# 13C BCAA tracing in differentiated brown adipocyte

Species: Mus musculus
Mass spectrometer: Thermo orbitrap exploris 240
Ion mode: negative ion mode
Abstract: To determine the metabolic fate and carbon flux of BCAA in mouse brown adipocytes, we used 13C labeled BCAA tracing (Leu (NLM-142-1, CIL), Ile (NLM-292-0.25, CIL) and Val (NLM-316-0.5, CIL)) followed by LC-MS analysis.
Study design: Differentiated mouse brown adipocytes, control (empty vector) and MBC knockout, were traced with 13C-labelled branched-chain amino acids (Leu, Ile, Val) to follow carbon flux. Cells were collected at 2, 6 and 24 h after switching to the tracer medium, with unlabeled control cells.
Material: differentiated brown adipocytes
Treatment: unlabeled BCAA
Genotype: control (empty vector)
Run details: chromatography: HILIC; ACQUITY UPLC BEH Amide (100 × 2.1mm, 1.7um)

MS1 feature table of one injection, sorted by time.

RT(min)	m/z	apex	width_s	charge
2.78	290.0318	1.2e5	17	-
2.78	96.0091	8.7e4	32	-
2.79	307.0050	1.1e6	24	-
2.79	177.0227	3.4e5	26	-
2.79	357.9823	2.2e5	17	-
2.79	87.0231	1.2e5	16	-
2.79	87.0261	9.8e4	25	-
2.79	138.9856	8.5e4	10	-
2.81	300.9880	2.2e5	13	-
2.81	272.9931	1.6e5	14	-
2.81	86.9928	1.0e5	18	-
2.81	114.9363	1.0e5	11	-
2.82	203.0743	4.3e5	16	-
2.82	86.9885	1.5e5	13	-
2.82	280.9231	1.4e5	17	-
2.82	87.0299	1.4e5	12	-
2.82	87.0250	1.1e5	21	-
2.82	383.9397	1.0e5	15	-
2.84	116.9286	5.7e5	30	-
2.84	87.0030	4.6e5	3	-
2.84	203.0869	3.1e5	12	-
2.84	114.0197	2.2e5	14	-
2.84	254.9655	2.2e5	27	-
2.84	263.9587	1.5e5	18	-
2.84	202.0593	1.4e5	5	-
2.84	197.9423	1.2e5	16	-
2.84	244.0408	1.0e5	11	-
2.84	305.9435	9.6e4	21	-
2.84	138.9858	8.0e4	3	-
2.84	332.0991	7.9e4	5	-
2.85	294.0833	7.0e5	10	1
2.85	202.0729	6.6e5	5	-
2.85	269.0629	4.0e5	10	-
2.85	242.0438	3.2e5	10	-
2.85	147.0663	1.5e5	25	-
2.85	332.9625	8.3e4	18	-
2.85	224.9601	8.0e4	22	-
2.86	247.9848	1.1e6	18	-
2.86	197.0316	7.2e5	3	-
2.86	237.0617	5.2e5	13	1
2.86	176.0023	4.4e5	15	-
2.86	163.0401	2.2e5	14	-
2.86	483.2731	1.5e5	12	1
2.86	364.9631	1.0e5	7	-
2.88	417.0026	2.5e5	24	-
2.88	80.9652	1.8e5	23	-
2.88	160.9413	1.1e5	29	-
2.88	171.8318	1.0e5	8	-
2.89	87.0116	9.2e5	6	-
2.89	87.0124	5.3e5	4	-
2.89	323.1074	1.8e5	21	-
2.89	228.1607	1.4e5	10	-
2.89	262.0570	9.7e4	21	-
2.91	202.0727	7.6e5	9	-
2.91	240.0362	3.0e5	39	-
2.91	225.0436	1.5e5	27	-
2.91	202.0943	1.3e5	7	-
2.92	144.9674	4.9e5	31	-
2.92	481.2575	3.2e5	9	1
2.92	418.0689	1.4e5	12	-
2.92	443.0893	1.1e5	10	-
2.94	244.9981	2.4e5	21	-
2.94	182.9966	2.3e5	29	-
2.94	218.9887	1.3e5	8	-
2.94	184.9858	1.2e5	14	-
2.94	116.0354	8.8e4	71	-
2.95	283.1037	9.7e5	9	1
2.95	307.0299	3.1e5	9	-
2.95	289.1018	1.3e5	29	-
2.95	251.0774	9.5e4	12	-
2.97	231.0642	1.0e6	11	1
2.97	282.0094	3.1e5	11	-
2.97	127.0014	2.0e5	22	-
2.97	309.1194	1.7e5	17	-
2.97	113.9914	1.4e5	12	-
2.97	149.0456	1.4e5	10	-
2.97	366.9865	9.3e4	7	-
2.98	73.0295	1.0e6	3	-
2.98	135.9452	5.8e5	25	-
2.98	345.0935	5.0e5	8	1
2.98	149.0278	2.6e5	11	-
2.98	213.0744	1.2e5	9	-
2.98	198.0288	1.1e5	10	-
2.98	327.1665	1.1e5	4	-
2.98	258.0828	1.0e5	9	-
2.98	154.0259	9.8e4	14	-
2.98	85.0660	9.0e4	14	-
2.99	117.0558	1.0e6	3	-
2.99	279.0100	1.4e5	19	-
2.99	91.0400	1.2e5	10	-
3.01	320.0738	7.1e5	8	1
3.01	293.0549	3.8e5	8	1
3.01	143.0714	1.2e5	12	-
3.01	114.9363	1.1e5	27	-
3.01	165.0054	1.1e5	12	-
3.02	257.0781	7.1e5	8	-
3.02	279.0348	9.4e4	10	-
3.04	317.0993	1.6e5	8	-
3.04	251.0151	1.5e5	16	-
3.04	173.0819	1.1e5	13	-
3.04	169.0619	1.1e5	12	-
3.04	332.1466	9.0e4	12	-
3.05	99.0088	3.7e5	16	-
3.05	84.0091	2.5e5	28	-
3.05	227.0539	1.7e5	7	-
3.05	434.9914	1.2e5	17	-
3.05	253.0315	9.8e4	54	-
3.05	72.0091	9.4e4	25	-
3.05	101.9809	8.0e4	15	-
3.06	295.1037	1.8e5	7	-
3.06	239.9702	1.7e5	23	-
3.06	166.0146	1.4e5	22	-
3.06	199.0382	1.0e5	12	-
3.06	241.0930	8.4e4	11	-
3.08	199.0589	2.1e5	8	-
3.08	245.1032	1.9e5	26	-
3.09	204.0666	8.2e5	8	1
3.09	159.0299	5.0e5	18	1
3.09	143.9915	1.5e5	14	-
3.09	163.0400	1.3e5	3	-
3.09	365.1173	1.1e5	8	-
3.09	254.9612	9.1e4	14	-
3.09	241.9684	8.1e4	19	-
3.10	177.0405	6.4e5	25	-
3.10	101.0244	1.7e5	20	-
3.10	235.9738	1.3e5	18	-
3.10	267.1087	1.2e5	11	-
3.10	113.9913	1.2e5	3	-
3.12	370.1076	6.7e5	13	1
3.12	117.0194	4.6e5	21	-
3.12	243.0962	2.5e5	17	-
3.13	149.0456	7.7e5	7	1
3.13	287.0862	5.7e5	16	1
3.13	185.0223	3.4e5	14	-
3.13	71.0139	3.1e5	16	-
3.13	141.0190	2.8e5	9	-
3.13	389.1150	2.6e5	8	1
3.13	113.0245	2.6e5	16	-
3.13	392.0896	2.0e5	10	1
3.13	403.1000	2.0e5	9	-
3.13	158.0612	1.9e5	33	-
3.13	485.1602	1.4e5	9	-
3.13	229.1346	1.3e5	11	-
3.13	235.1817	9.1e4	19	-
3.13	157.0506	9.0e4	7	-
3.14	129.0558	6.7e5	15	1
3.14	209.0667	5.3e5	9	1
3.14	119.0170	2.4e5	18	-
3.14	129.0194	1.9e5	26	-
3.14	232.9248	1.6e5	14	-
3.14	156.0014	1.4e5	22	-
3.14	267.0907	1.3e5	26	-
3.14	163.0401	1.1e5	7	-
3.14	248.0802	1.0e5	8	-
3.14	169.0506	9.0e4	7	-
3.14	143.0350	8.4e4	11	-
3.16	179.0381	3.6e5	18	1
3.16	156.9909	2.9e5	17	-
3.16	223.0201	1.8e5	14	-
3.17	217.0031	9.3e5	16	1
3.17	172.9579	6.1e5	13	-
3.17	106.0411	3.2e5	22	-
3.17	131.0350	3.0e5	11	-
3.17	99.0451	2.7e5	11	-
3.17	341.1449	1.5e5	10	-
3.17	391.2851	9.0e4	9	-
3.17	335.0877	8.9e4	9	-
3.19	344.1194	1.3e5	11	-
3.19	204.9245	1.2e5	23	-
3.19	196.9944	1.1e5	13	-
3.19	356.1031	8.9e4	35	-
3.19	232.9791	8.9e4	11	-
3.19	154.9474	8.2e4	16	-
3.20	111.0201	1.1e6	16	1
3.20	167.8366	2.7e5	4	-
3.20	300.0397	2.3e5	16	-
3.20	121.0507	1.9e5	7	-
3.20	201.0257	1.5e5	18	-
3.20	181.0718	1.3e5	7	-
3.20	225.9268	1.2e5	29	-
3.20	141.0557	1.0e5	5	-
3.21	209.9690	2.1e5	9	-
3.21	97.0659	1.7e5	7	-
3.21	109.0408	1.5e5	21	-
3.21	159.1027	1.3e5	11	-
3.21	98.0247	7.9e4	20	-
3.23	116.9725	3.7e5	8	-
3.23	177.9056	1.6e5	4	-
3.23	187.0193	1.1e5	14	-
3.24	119.9470	1.1e6	7	-
3.24	121.9441	3.4e5	7	-
3.24	124.9841	1.7e5	14	-
3.24	365.0705	1.7e5	13	-
3.24	182.9500	1.3e5	7	-
3.24	135.9210	1.1e5	6	-
3.24	118.9696	1.1e5	11	-
3.24	113.9914	9.6e4	18	-
3.24	179.9026	9.1e4	5	-
3.25	176.0387	8.3e5	8	-
3.25	209.9491	8.0e5	6	1
